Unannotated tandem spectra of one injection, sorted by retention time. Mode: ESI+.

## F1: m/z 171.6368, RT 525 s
strong (>30%): 60.075 62.923 64.920 89.051
medium (5-30%): 60.038 65.032 67.047 69.063 70.058 71.042 71.079 73.021 73.057 77.031 79.046 80.043 81.062 82.057 83.041 83.077 85.020 85.092 87.035 88.067 90.968 91.044 93.060 95.076 97.090 101.049 105.060 106.054 109.090 121.089 123.068 133.073

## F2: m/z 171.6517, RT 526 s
strong (>30%): 60.080 62.928 64.927 70.065 77.038 89.059
medium (5-30%): 60.043 65.037 67.054 68.049 69.069 71.049 71.085 73.027 79.053 80.053 81.069 83.048 83.085 84.960 85.101 87.044 88.075 90.977 91.053 93.070 95.050 95.085 97.100 101.059 105.069 109.100 115.053 121.100 123.081 133.086

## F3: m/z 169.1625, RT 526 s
strong (>30%): 60.080 62.928 64.927 77.038 89.059
medium (5-30%): 60.043 65.038 67.054 68.049 69.069 70.065 71.049 71.085 72.081 73.028 79.054 80.052 81.069 83.048 83.084 84.959 85.101 87.043 88.074 90.975 91.053 93.068 94.064 95.085 97.063 97.100 107.085 109.100 119.085 123.115 133.085

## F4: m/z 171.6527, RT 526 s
strong (>30%): 62.928 64.927 89.059
medium (5-30%): 60.044 60.080 65.038 67.054 69.070 70.065 71.048 71.085 73.028 73.063 77.038 79.053 80.052 81.069 83.085 84.080 84.959 85.100 87.044 90.976 91.053 93.069 94.065 95.084 97.100 105.069 106.067 109.100 115.053 119.084 121.099 123.078 133.085

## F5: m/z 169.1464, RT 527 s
strong (>30%): 62.922 64.920 89.050
medium (5-30%): 60.038 60.074 65.031 67.047 69.063 70.058 71.042 71.078 72.074 73.021 73.057 77.030 79.046 80.044 81.061 83.076 84.951 85.092 87.035 88.066 90.967 91.044 93.059 94.055 95.076 99.033 105.058 107.074 109.090 111.033 120.068 123.067 133.072

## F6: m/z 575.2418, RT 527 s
strong (>30%): 62.928 64.926 89.059
medium (5-30%): 60.043 60.080 65.037 67.053 69.069 70.065 71.048 71.084 72.081 73.028 73.064 77.038 79.053 81.069 83.084 84.958 87.043 90.976 91.053 93.055 93.069 94.064 95.085 105.069 109.100 123.078 133.085 184.071
weak (<5%): 97.100 106.064 107.084 115.053 119.085

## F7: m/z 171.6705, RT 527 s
strong (>30%): 62.928 64.927 89.059
medium (5-30%): 60.080 67.053 69.069 70.064 71.048 71.085 72.080 73.027 73.064 77.038 79.054 81.069 82.065 83.084 84.959 85.100 87.044 88.076 91.054 93.068 95.084 97.064 97.100 102.067 105.069 106.065 115.052 119.083 133.086
weak (<5%): 80.053 90.975 93.056 123.080

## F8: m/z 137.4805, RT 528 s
strong (>30%): 62.928 64.927 89.059
medium (5-30%): 60.081 65.037 67.053 69.069 70.065 71.048 71.084 73.028 73.064 77.038 79.054 80.052 81.069 83.084 84.958 85.028 87.043 91.053 93.069 95.084 121.100 133.086
weak (<5%): 72.080 72.936 83.050 85.100 88.075 90.974 94.065 105.069 106.064 115.053 135.115

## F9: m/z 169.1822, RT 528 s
strong (>30%): 62.929 64.926 89.059
medium (5-30%): 60.081 65.038 67.053 69.069 70.065 71.048 71.085 72.081 72.936 73.028 77.039 79.054 81.069 83.085 84.959 87.043 90.976 91.053 93.069 95.084 105.069 106.064 109.099 133.085
weak (<5%): 68.049 71.928 73.064 80.051 83.050 88.075 94.066 97.067 109.069

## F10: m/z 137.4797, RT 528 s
strong (>30%): 62.928 64.927 89.059
medium (5-30%): 60.080 67.054 69.069 70.064 71.049 71.085 72.936 73.028 77.038 79.054 81.070 84.958 85.100 87.043 91.054 95.085 133.085
weak (<5%): 60.044 65.039 73.064 80.050 82.065 83.085 90.976 93.056 94.067 105.069 107.083 108.080 109.099 115.053 120.080

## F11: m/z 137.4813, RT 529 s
strong (>30%): 62.928 64.927 89.059
medium (5-30%): 67.053 69.070 70.065 71.049 71.085 72.937 73.028 77.038 80.054 81.069 84.959 87.043 91.053 93.068 95.084 133.085
weak (<5%): 60.081 73.065 79.054 83.085 94.064 107.084 128.871

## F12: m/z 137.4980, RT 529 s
strong (>30%): 62.928 64.927 89.059
medium (5-30%): 60.080 65.038 67.053 69.069 70.065 71.086 72.936 73.028 77.039 79.054 80.053 81.069 84.959 87.044 91.054 93.070 133.085
weak (<5%): 71.049 71.928 83.050 83.085 85.100 105.068 107.084 109.100

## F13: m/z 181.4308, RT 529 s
strong (>30%): 62.928 64.926 89.059
medium (5-30%): 60.080 69.069 70.065 71.085 72.936 73.028 77.038 79.053 81.069 84.959 87.043 91.054 133.085
weak (<5%): 65.037 67.054 71.048 71.928 80.053 83.085 85.100 88.075 93.069 94.065 95.085 120.079 128.869 140.916 177.112

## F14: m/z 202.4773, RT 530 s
strong (>30%): 62.929 64.927 89.059
medium (5-30%): 60.080 65.037 67.053 70.064 71.048 71.085 72.936 73.028 73.065 77.038 79.054 83.085 84.959 87.043 91.054 133.085 140.916
weak (<5%): 69.070 71.929 80.050 81.069 85.100 95.083 96.926 106.064 107.083 108.081 123.080 156.887 184.072

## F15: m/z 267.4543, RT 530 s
strong (>30%): 62.928 64.926
medium (5-30%): 65.038 67.054 69.069 70.065 71.048 71.085 72.936 73.028 77.038 79.053 81.068 84.959 87.043 89.059 91.054 133.085 214.917
weak (<5%): 60.080 71.929 73.063 83.085 93.068 95.085 109.099 140.915

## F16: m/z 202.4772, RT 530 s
strong (>30%): 62.928 64.926 89.059
medium (5-30%): 67.054 69.070 70.065 71.049 71.085 72.937 73.028 77.038 79.053 80.051 81.069 84.959 87.044 91.053 95.086 133.085 140.915
weak (<5%): 60.081 65.037 71.929 83.049 83.084 93.068 94.065 102.069 105.068 112.899 156.888 159.064

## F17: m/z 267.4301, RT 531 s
strong (>30%): 62.922 64.921
medium (5-30%): 67.047 70.059 72.929 73.021 77.031 79.046 84.951 87.035 89.050 91.044 93.061 133.072 140.902 214.896
weak (<5%): 60.074 65.031 69.062 71.043 71.079 71.922 73.057 80.045 81.061 83.077 84.072 85.093 95.075 96.917 112.887 156.873 170.909

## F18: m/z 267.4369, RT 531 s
strong (>30%): 62.928 64.927
medium (5-30%): 67.054 69.069 70.065 71.085 71.928 72.936 73.028 77.038 80.053 84.959 87.043 89.059 91.053 95.085 133.085 214.915
weak (<5%): 60.081 73.064 79.053 81.070 93.069 105.068 112.899 140.917 156.888

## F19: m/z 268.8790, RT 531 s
strong (>30%): 62.928 64.927
medium (5-30%): 67.054 72.937 73.028 77.038 79.054 80.052 84.959 87.044 89.059 91.054 133.085 214.917
weak (<5%): 65.037 69.069 70.064 71.049 71.084 71.928 94.064 102.068 112.899 140.916 156.888 159.064

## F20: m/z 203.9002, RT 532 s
strong (>30%): 62.928 64.926 89.059
medium (5-30%): 67.053 69.069 70.065 72.936 73.028 77.038 79.053 81.069 84.959 87.043 91.054 133.085 140.916
weak (<5%): 65.038 68.048 71.048 71.927 73.065 80.050 90.062 93.069 94.064 95.084 105.069

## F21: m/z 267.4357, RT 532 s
strong (>30%): 62.929 64.927 89.059
medium (5-30%): 67.053 70.065 71.085 71.928 72.936 73.028 77.038 79.054 80.051 84.959 87.044 91.054 133.085 140.915 156.887 214.917
weak (<5%): 65.038 69.070 71.049 81.070 93.067 95.085 96.926 97.064 113.058 159.064

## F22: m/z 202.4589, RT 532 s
strong (>30%): 62.929 64.927
medium (5-30%): 67.054 70.065 71.929 72.937 73.028 77.038 79.053 81.068 84.959 87.043 89.059 91.053 133.086 140.916
weak (<5%): 60.080 69.070 71.049 71.085 73.064 80.052 95.083 96.926 107.075 112.898 156.889

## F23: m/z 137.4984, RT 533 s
strong (>30%): 62.928 64.926
medium (5-30%): 70.065 71.085 72.936 73.028 77.037 79.054 84.959 87.043 89.059 91.054 133.086
weak (<5%): 60.080 65.038 67.053 69.070 71.048 71.929 73.065 80.052 81.070 96.927

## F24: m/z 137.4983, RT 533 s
strong (>30%): 62.929 64.926
medium (5-30%): 67.054 70.065 71.049 71.929 72.937 73.028 77.038 79.054 80.052 81.068 84.959 87.043 89.059 133.085
weak (<5%): 60.080 65.037 71.085 73.064 83.085 85.029 91.054 96.926 102.066 121.100

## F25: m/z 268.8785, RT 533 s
strong (>30%): 62.928 64.927
medium (5-30%): 67.054 71.048 72.936 73.028 77.038 79.053 84.959 87.043 89.059 91.053 95.084 133.085 140.917 214.916
weak (<5%): 68.049 69.070 70.064 71.085 71.929 80.051 81.070 83.049 93.057 93.068 96.929 112.899 156.890 159.063 170.926

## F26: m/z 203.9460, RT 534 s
strong (>30%): 62.928 64.927
medium (5-30%): 67.053 69.069 72.936 73.028 77.038 84.959 87.045 89.059 133.085
weak (<5%): 70.065 71.048 71.086 71.929 79.053 80.051 81.069 91.054 93.057 93.068 140.917

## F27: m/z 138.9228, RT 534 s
strong (>30%): 62.929 64.927
medium (5-30%): 67.054 70.065 71.928 72.937 73.028 77.038 79.054 80.052 84.959 87.043 89.059 91.054 133.085
weak (<5%): 65.038 69.070 71.048 73.065 81.069 94.065 95.085 102.066 107.048 123.078

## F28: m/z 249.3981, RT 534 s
strong (>30%): 62.929 64.927
medium (5-30%): 70.065 72.936 73.028 77.038 79.054 81.069 84.959 87.043 89.059 91.053 133.085 140.916 214.916
weak (<5%): 65.038 67.053 69.070 71.084 71.929 94.065 105.069

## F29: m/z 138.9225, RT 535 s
strong (>30%): 62.929 64.927
medium (5-30%): 67.054 72.936 73.027 77.038 79.053 84.959 87.044 89.059 91.054 133.086
weak (<5%): 65.037 68.050 69.070 71.048 71.928 80.052 81.068 93.069 94.065 95.085 102.066 128.870

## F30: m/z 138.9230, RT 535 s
strong (>30%): 62.928 64.926
medium (5-30%): 70.065 72.937 73.028 77.038 84.959 87.044 89.059
weak (<5%): 65.039 67.053 69.069 71.929 79.054 80.053 81.069 91.053 94.064 96.926 99.042 133.085

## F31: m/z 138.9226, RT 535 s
strong (>30%): 62.928 64.927
medium (5-30%): 70.065 71.930 72.936 73.028 77.038 79.053 84.959 87.043 89.059 133.085
weak (<5%): 65.038 67.054 69.069 71.049 81.068 91.054 93.069 95.084

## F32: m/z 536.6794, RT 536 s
strong (>30%): 62.928 64.927
medium (5-30%): 69.069 72.936 73.028 77.038 79.054 84.958 87.044 89.059 133.084 140.917 214.916
weak (<5%): 67.054 69.033 70.065 71.050 71.929 80.050 81.068 82.064 91.053 94.065 156.889

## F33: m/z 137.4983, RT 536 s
strong (>30%): 62.929 64.927
medium (5-30%): 67.053 69.070 70.064 71.929 72.937 73.028 77.038 84.960 87.043 89.059 91.054 133.085
weak (<5%): 65.037 68.047 71.049 79.054 80.051 81.068 93.070 95.060 95.084 97.066 105.068 108.080 112.898

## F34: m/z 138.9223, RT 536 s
strong (>30%): 62.929 64.927
medium (5-30%): 67.053 69.069 70.064 71.928 72.937 73.027 77.037 79.054 84.959 87.043 89.059
weak (<5%): 65.038 71.048 81.068 91.053 93.070 106.064 133.085

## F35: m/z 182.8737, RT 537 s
strong (>30%): 62.929 64.926
medium (5-30%): 72.936 77.038 79.054 80.053 84.959 87.043 89.059 133.085
weak (<5%): 65.038 67.054 70.065 71.085 71.929 73.028 81.068 90.975 91.053

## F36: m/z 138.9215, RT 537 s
strong (>30%): 62.928 64.927
medium (5-30%): 72.937 73.028 77.038 84.958 89.059 91.054
weak (<5%): 65.038 67.053 69.069 70.065 71.048 71.085 71.928 79.053 81.070 87.043 97.067 105.068 133.084

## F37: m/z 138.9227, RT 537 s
strong (>30%): 62.928 64.927
medium (5-30%): 67.054 70.064 72.936 73.028 77.038 79.054 84.959 87.043 89.059 91.054
weak (<5%): 65.038 69.069 71.928 73.065 80.052 90.976 94.065 105.068 109.064 133.084

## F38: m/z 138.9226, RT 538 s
strong (>30%): 62.928
medium (5-30%): 64.927 65.038 70.063 72.937 73.028 77.038 79.054 80.051 84.959 87.043 89.059
weak (<5%): 67.053 69.069 71.049 81.070 91.053 105.068 123.083 133.084

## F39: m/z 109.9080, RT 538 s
strong (>30%): 62.929 64.927
medium (5-30%): 65.038 72.936 73.029 77.038 79.054 84.959 87.043 89.059 91.054
weak (<5%): 69.070 70.064 71.048 71.929 81.070 90.977 94.064

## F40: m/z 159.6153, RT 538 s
strong (>30%): 62.928 64.927
medium (5-30%): 67.054 67.935 70.064 72.936 73.027 77.038 79.054 80.052 84.959 87.043 89.059 91.053 133.084
weak (<5%): 65.038 81.068 90.977 156.889

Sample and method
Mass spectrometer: 6540 Q-TOF LC/MS
Preparation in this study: Purified toxin standards analysed by reverse-phase LC-MS/MS on an Agilent 6540 Q-TOF.
Material: azaspiracid AZA-10
Run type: standard
Dataset: MetaboLights MTBLS599 - GNPS Marine toxins spectral database for dereplication purpose
Tags: GNPS Metabolomics MetaboLights
